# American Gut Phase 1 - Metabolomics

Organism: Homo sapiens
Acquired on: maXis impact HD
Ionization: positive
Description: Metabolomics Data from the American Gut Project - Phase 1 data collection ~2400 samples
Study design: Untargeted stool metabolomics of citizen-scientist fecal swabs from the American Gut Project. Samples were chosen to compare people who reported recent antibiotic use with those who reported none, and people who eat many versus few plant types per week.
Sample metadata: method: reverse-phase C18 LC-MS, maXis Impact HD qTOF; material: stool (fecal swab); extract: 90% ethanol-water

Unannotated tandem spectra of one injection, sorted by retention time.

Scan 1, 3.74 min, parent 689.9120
689.9122 <0.95>
687.9429 <1.00>
687.4395 <0.57>
681.9069 <0.29>
681.3935 <0.47>
679.4207 <0.51>
678.9269 <0.35>
177.1144 <0.65>
133.0841 <0.67>
89.0614 <0.56>

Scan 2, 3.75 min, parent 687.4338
687.4374 <1.00>
681.4044 <0.31>
678.9175 <0.20>
254.1366 <0.16>
221.1395 <0.36>
177.1116 <0.36>
155.0991 <0.19>
133.0856 <0.59>
102.0686 <0.19>
89.0594 <0.54>

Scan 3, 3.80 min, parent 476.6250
221.1393 <0.14>
199.1243 <0.12>
177.1135 <0.35>
155.0978 <0.41>
146.0951 <0.10>
133.0856 <1.00>
131.0728 <0.10>
124.0799 <0.15>
102.0664 <0.20>
89.0592 <0.43>

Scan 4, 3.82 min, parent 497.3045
221.1393 <0.27>
215.1302 <0.19>
199.1271 <0.22>
177.1086 <0.30>
166.0906 <0.27>
155.0975 <0.18>
146.0947 <0.17>
144.0786 <0.19>
133.0854 <1.00>
89.0598 <0.66>

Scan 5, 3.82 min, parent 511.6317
497.2905 <0.13>
221.1403 <0.13>
215.1277 <0.55>
210.1177 <0.25>
188.1019 <0.28>
177.1109 <0.39>
168.1059 <0.15>
144.0728 <0.23>
133.0863 <1.00>
89.0616 <0.43>

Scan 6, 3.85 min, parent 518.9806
501.2809 <0.19>
500.2800 <0.29>
483.2694 <0.18>
482.2660 <0.51>
232.1251 <0.23>
221.1397 <0.35>
177.1119 <0.62>
166.0901 <0.19>
133.0852 <1.00>
89.0591 <0.65>

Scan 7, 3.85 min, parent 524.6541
221.1382 <0.13>
210.1171 <0.24>
188.1047 <0.13>
177.1101 <0.39>
166.0898 <0.13>
155.1017 <0.16>
144.0764 <0.15>
133.0854 <1.00>
89.0597 <0.69>
80.0561 <0.15>

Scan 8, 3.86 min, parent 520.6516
518.2880 <0.72>
482.2683 <0.21>
221.1372 <0.27>
177.1115 <0.59>
166.0908 <0.22>
155.0992 <0.39>
133.0853 <1.00>
124.0810 <0.19>
102.0674 <0.31>
89.0598 <0.74>

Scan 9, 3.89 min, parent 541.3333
523.3098 <0.18>
215.1263 <0.42>
210.1157 <0.23>
199.1243 <0.21>
177.1117 <0.47>
166.0929 <0.16>
146.0943 <0.27>
144.0772 <0.21>
133.0857 <1.00>
89.0597 <0.80>

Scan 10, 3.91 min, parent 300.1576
300.1591 <1.00>
283.1658 <0.12>
272.0266 <0.08>
259.1407 <0.07>
239.1088 <0.08>
237.1362 <0.08>
212.9508 <0.08>
186.0539 <0.09>
183.0995 <0.13>
81.0749 <0.09>

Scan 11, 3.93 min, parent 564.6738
243.1574 <0.23>
221.1406 <0.32>
199.1224 <0.29>
188.1044 <0.25>
177.1112 <0.81>
155.0980 <0.32>
133.0857 <1.00>
124.0803 <0.23>
102.0678 <0.23>
89.0591 <0.74>

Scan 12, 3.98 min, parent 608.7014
319.1598 <0.20>
303.1709 <0.32>
265.1645 <0.28>
221.1366 <0.36>
199.1248 <0.20>
180.1043 <0.20>
177.1128 <1.00>
155.1018 <0.31>
133.0854 <0.95>
89.0590 <0.80>

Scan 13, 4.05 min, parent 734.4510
734.4585 <0.85>
732.3350 <0.12>
717.4219 <0.17>
690.0172 <0.14>
573.2754 <0.12>
303.1810 <0.31>
215.1263 <1.00>
193.1255 <0.12>
133.0852 <0.18>
124.0776 <0.12>

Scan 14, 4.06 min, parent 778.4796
778.4708 <1.00>
775.3860 <0.15>
761.4447 <0.14>
716.2207 <0.13>
569.3380 <0.12>
265.1725 <0.12>
259.1541 <0.15>
215.1271 <0.91>
204.9835 <0.12>
153.0959 <0.12>

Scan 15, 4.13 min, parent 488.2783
488.2804 <1.00>
486.2184 <0.10>
470.2647 <0.33>
469.2544 <0.10>
457.7119 <0.13>
452.2584 <0.44>
443.2343 <0.09>
435.1125 <0.09>
382.9961 <0.14>
157.0979 <0.11>

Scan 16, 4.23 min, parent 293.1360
293.1392 <1.00>
280.1126 <0.09>
278.2659 <0.14>
233.1150 <0.23>
218.0410 <0.12>
215.1612 <0.13>
151.0962 <0.12>
149.1335 <0.08>
142.9763 <0.09>
107.0490 <0.09>

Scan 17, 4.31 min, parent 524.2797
524.2756 <1.00>
437.7632 <0.12>
387.2530 <0.18>
235.1397 <0.12>
219.1137 <0.11>
217.1478 <0.15>
175.1193 <0.12>
157.1213 <0.11>
133.0915 <0.13>
89.0597 <0.17>

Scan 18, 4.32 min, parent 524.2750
524.2799 <1.00>
522.3391 <0.11>
498.5222 <0.11>
253.1871 <0.10>
243.1580 <0.10>
232.1256 <0.11>
177.1113 <0.11>
133.0854 <0.10>
124.0834 <0.16>
84.9663 <0.10>

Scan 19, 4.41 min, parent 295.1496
295.1508 <1.00>
279.0300 <0.05>
267.0696 <0.04>
237.1139 <0.07>
235.1295 <0.13>
160.9740 <0.11>
135.1126 <0.07>
129.0661 <0.04>
117.0567 <0.04>
86.0984 <0.04>

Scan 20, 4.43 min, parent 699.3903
697.4779 <0.14>
696.4289 <0.12>
623.2700 <0.13>
408.2228 <0.24>
407.2209 <1.00>
392.2264 <0.11>
236.1240 <0.12>
210.1106 <0.18>
195.0999 <0.12>
102.0720 <0.14>

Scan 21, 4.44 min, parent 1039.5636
504.2994 <0.06>
503.2986 <0.31>
502.2971 <1.00>
502.1773 <0.02>
486.2838 <0.02>
485.2917 <0.08>
484.2842 <0.17>
467.2762 <0.08>
466.2754 <0.14>
171.1174 <0.03>

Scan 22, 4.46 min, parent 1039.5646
546.2527 <0.02>
504.2972 <0.07>
503.2971 <0.28>
502.2962 <1.00>
485.2824 <0.03>
484.2867 <0.16>
467.2784 <0.06>
466.2749 <0.13>
250.1606 <0.02>
171.1153 <0.06>

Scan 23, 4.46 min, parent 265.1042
265.1049 <1.00>
253.1432 <0.06>
249.0785 <0.06>
218.0829 <0.09>
182.8964 <0.08>
151.0441 <0.07>
143.0837 <0.06>
134.1016 <0.07>
133.0652 <0.06>

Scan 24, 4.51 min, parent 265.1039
265.1010 <1.00>
238.1385 <0.08>
205.0541 <0.07>
182.0704 <0.09>
179.0891 <0.11>
153.0907 <0.11>
133.0980 <0.07>
114.9660 <0.08>
99.0442 <0.08>
87.0431 <0.07>

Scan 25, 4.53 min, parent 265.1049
265.1029 <1.00>
254.1459 <0.11>
235.1338 <0.06>
233.1120 <0.08>
225.8783 <0.07>
215.1069 <0.07>
175.0100 <0.09>
172.9947 <0.04>
163.1131 <0.05>
120.0795 <0.04>

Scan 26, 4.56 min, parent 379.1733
379.1759 <1.00>
362.2964 <0.06>
361.2905 <0.11>
352.1908 <0.07>
322.1766 <0.07>
319.1508 <0.09>
220.1229 <0.09>
203.9757 <0.07>
199.1135 <0.08>
123.0779 <0.08>

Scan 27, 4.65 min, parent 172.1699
172.1661 <1.00>
148.9805 <0.06>
148.0191 <0.06>
129.9343 <0.04>
93.0699 <0.07>

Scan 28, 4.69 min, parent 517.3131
517.3149 <0.74>
499.3032 <0.26>
498.3047 <0.53>
481.2971 <0.30>
480.2892 <1.00>
191.1087 <0.12>
172.1199 <0.16>
171.1177 <0.72>
167.0876 <0.07>
143.0879 <0.20>

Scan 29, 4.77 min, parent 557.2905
557.2939 <1.00>
555.2507 <0.09>
541.4020 <0.12>
536.7129 <0.07>
375.1769 <0.10>
322.1528 <0.08>
233.1718 <0.12>
175.1212 <0.07>
165.1164 <0.08>
117.0870 <0.11>

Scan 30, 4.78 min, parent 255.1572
255.1587 <1.00>
237.1015 <0.06>
212.0669 <0.07>
193.9911 <0.05>
170.8648 <0.08>
163.0703 <0.07>
147.1160 <0.04>
137.1398 <0.05>
117.0686 <0.06>
116.9860 <0.06>

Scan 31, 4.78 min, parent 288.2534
288.2553 <1.00>
279.9364 <0.08>
277.1172 <0.07>
267.1289 <0.07>
242.2467 <0.07>
227.1960 <0.06>
202.0858 <0.07>
184.1709 <0.06>
153.1279 <0.11>
120.0647 <0.13>

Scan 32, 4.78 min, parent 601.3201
601.3248 <1.00>
599.2737 <0.38>
599.2264 <0.12>
356.9767 <0.10>
329.8809 <0.12>
287.1611 <0.14>
282.1771 <0.15>
227.1427 <0.12>
177.1149 <0.13>
124.0778 <0.11>

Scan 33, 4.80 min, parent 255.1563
255.1594 <1.00>
249.9705 <0.07>
232.1025 <0.08>
203.1386 <0.05>
198.1839 <0.06>
177.1226 <0.06>
137.1334 <0.06>
127.1143 <0.05>
125.0911 <0.06>
103.0385 <0.08>

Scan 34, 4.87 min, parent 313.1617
313.1623 <1.00>
311.1847 <0.10>
238.1130 <0.10>
237.1053 <0.13>
209.1194 <0.12>
151.1108 <0.09>
150.1034 <0.08>
123.0448 <0.10>
107.0669 <0.09>
83.0401 <0.08>

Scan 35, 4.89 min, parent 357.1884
357.1898 <1.00>
355.1882 <0.10>
355.1416 <0.08>
260.7140 <0.16>
175.0418 <0.07>
169.1022 <0.08>
161.1326 <0.21>
158.0689 <0.08>
131.0565 <0.08>
125.0943 <0.12>

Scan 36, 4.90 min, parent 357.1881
357.1885 <1.00>
355.2472 <0.10>
321.1246 <0.03>
292.2294 <0.04>
187.0621 <0.13>
181.0759 <0.04>
160.9487 <0.04>
151.1159 <0.04>
137.0938 <0.05>
132.0496 <0.03>

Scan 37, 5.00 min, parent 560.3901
560.3900 <0.03>
558.3846 <0.39>
542.3581 <0.05>
541.3585 <0.17>
419.2265 <0.01>
177.1117 <0.04>
172.1415 <0.10>
171.1379 <1.00>
133.0859 <0.05>
89.0595 <0.04>

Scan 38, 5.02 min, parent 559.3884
559.3867 <0.12>
542.3614 <0.04>
541.3597 <0.18>
303.2136 <0.01>
177.1111 <0.01>
173.1448 <0.01>
172.1412 <0.09>
171.1377 <1.00>
133.0860 <0.05>
89.0594 <0.05>

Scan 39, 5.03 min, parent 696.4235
696.4219 <1.00>
692.4971 <0.02>
553.3316 <0.02>
551.3007 <0.04>

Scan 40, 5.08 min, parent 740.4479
740.4470 <1.00>
736.4948 <0.02>
675.2701 <0.02>
595.3313 <0.04>
172.1404 <0.03>
171.1395 <0.02>

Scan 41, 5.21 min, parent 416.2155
416.2165 <0.03>
281.1376 <0.02>
147.0645 <0.02>
136.0843 <0.02>
135.0801 <0.16>
133.0641 <0.02>
120.0884 <0.12>
119.0852 <1.00>
111.0452 <0.01>
107.0853 <0.03>

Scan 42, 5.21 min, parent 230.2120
230.2137 <1.00>
215.0908 <0.05>
213.2065 <0.07>
212.1996 <0.38>
211.1226 <0.05>
203.2195 <0.11>
202.2138 <0.34>
184.2023 <0.07>
171.0960 <0.05>
117.9857 <0.04>

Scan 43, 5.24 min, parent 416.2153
416.2120 <0.02>
281.1343 <0.03>
136.0828 <0.02>
135.0798 <0.15>
133.0631 <0.01>
129.0534 <0.03>
120.0886 <0.10>
119.0852 <1.00>
107.0862 <0.02>

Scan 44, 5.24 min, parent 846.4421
437.1936 <0.35>
433.2391 <0.11>
432.2350 <0.37>
416.2133 <0.23>
415.2117 <1.00>
281.1353 <0.11>
136.0841 <0.04>
135.0795 <0.31>
120.0882 <0.12>
119.0857 <0.79>

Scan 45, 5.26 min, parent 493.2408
493.2457 <1.00>
427.1365 <0.13>
422.1407 <0.11>
271.1854 <0.15>
251.2043 <0.12>
243.0480 <0.11>
235.1635 <0.15>
203.0494 <0.13>
197.1320 <0.12>
122.1053 <0.14>

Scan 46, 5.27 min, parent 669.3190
669.3154 <0.24>
571.3436 <0.08>
489.3446 <0.11>
429.2219 <0.07>
359.1446 <0.10>
358.1486 <0.12>
357.1462 <1.00>
343.1278 <0.08>
243.2227 <0.07>
195.1253 <0.07>

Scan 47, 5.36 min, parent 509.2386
451.2449 <0.68>
449.2149 <0.83>
389.1846 <0.66>
329.1733 <1.00>
225.1394 <0.52>
187.0803 <0.55>
185.1477 <0.54>
145.0629 <0.66>
133.1025 <0.70>
131.0897 <0.54>

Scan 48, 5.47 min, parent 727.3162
727.3193 <1.00>
725.3358 <0.49>
724.4233 <0.10>
668.2985 <0.16>
667.2925 <0.35>
665.3129 <0.12>
608.2714 <0.11>
285.1815 <0.12>
225.1652 <0.15>
119.0844 <0.11>

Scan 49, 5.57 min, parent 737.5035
737.5037 <1.00>
734.4717 <0.05>
734.3652 <0.05>
679.2965 <0.08>
619.2881 <0.08>
599.3509 <0.04>
573.2148 <0.04>
527.7810 <0.04>
444.8980 <0.03>
131.0832 <0.06>

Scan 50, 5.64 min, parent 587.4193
587.4208 <0.12>
584.2756 <0.02>
570.3954 <0.05>
569.3892 <0.17>
201.1716 <0.02>
200.1719 <0.15>
199.1692 <1.00>
177.1124 <0.02>
133.0861 <0.04>
89.0592 <0.04>

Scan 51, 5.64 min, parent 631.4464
631.4466 <0.14>
614.4197 <0.05>
613.4165 <0.09>
463.2533 <0.02>
331.2466 <0.02>
200.1713 <0.11>
199.1691 <1.00>
177.1115 <0.02>
133.0862 <0.06>
89.0602 <0.04>

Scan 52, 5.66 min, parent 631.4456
631.4479 <0.15>
614.4202 <0.03>
613.4162 <0.15>
463.2527 <0.02>
331.2490 <0.02>
200.1725 <0.15>
199.1691 <1.00>
177.1124 <0.02>
133.0857 <0.09>
89.0594 <0.09>

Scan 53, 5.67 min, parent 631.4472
631.4455 <0.19>
615.4263 <0.02>
614.4248 <0.05>
613.4180 <0.12>
201.1743 <0.01>
200.1730 <0.14>
199.1692 <1.00>
177.1104 <0.03>
133.0854 <0.05>
89.0599 <0.05>

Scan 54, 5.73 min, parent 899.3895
899.3935 <1.00>
897.4122 <0.42>
895.3990 <0.14>
839.3781 <0.21>
779.3421 <0.10>
563.2284 <0.07>
537.2734 <0.09>
479.2336 <0.08>
278.2075 <0.10>
133.1054 <0.07>

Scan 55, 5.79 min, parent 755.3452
755.3482 <1.00>
753.3726 <0.41>
751.3748 <0.07>
695.3192 <0.19>
693.3507 <0.14>
635.2941 <0.07>
633.3136 <0.08>
395.2219 <0.07>
313.2160 <0.09>
173.1339 <0.06>

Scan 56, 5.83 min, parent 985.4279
985.4305 <1.00>
983.4386 <0.22>
981.4132 <0.14>
925.3994 <0.22>
865.3760 <0.16>
626.2975 <0.17>
419.2539 <0.14>
363.2327 <0.27>
303.2215 <0.17>
207.1132 <0.14>

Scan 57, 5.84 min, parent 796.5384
796.5484 <1.00>
780.6129 <0.06>
770.9334 <0.06>
682.1021 <0.05>
453.2288 <0.05>
337.2304 <0.10>
293.1849 <0.05>
233.1789 <0.12>
171.1402 <0.11>
133.0883 <0.05>

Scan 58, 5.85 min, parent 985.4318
985.4324 <1.00>
983.4391 <0.52>
981.4468 <0.22>
925.4031 <0.34>
923.4221 <0.13>
864.4187 <0.16>
745.2794 <0.12>
565.2811 <0.13>
179.0836 <0.12>
167.0845 <0.13>

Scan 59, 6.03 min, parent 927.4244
927.4271 <1.00>
925.4478 <0.83>
868.4031 <0.11>
867.3889 <0.13>
865.4266 <0.16>
826.5660 <0.13>
747.3768 <0.09>
625.3364 <0.10>
385.1804 <0.11>
365.2458 <0.14>

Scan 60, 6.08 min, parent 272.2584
272.2547 <0.69>
255.2537 <0.10>
254.2400 <0.09>
231.2500 <0.13>
230.2500 <1.00>
212.2354 <0.07>
111.1179 <0.06>
109.9827 <0.06>
87.0406 <0.06>
81.0729 <0.05>
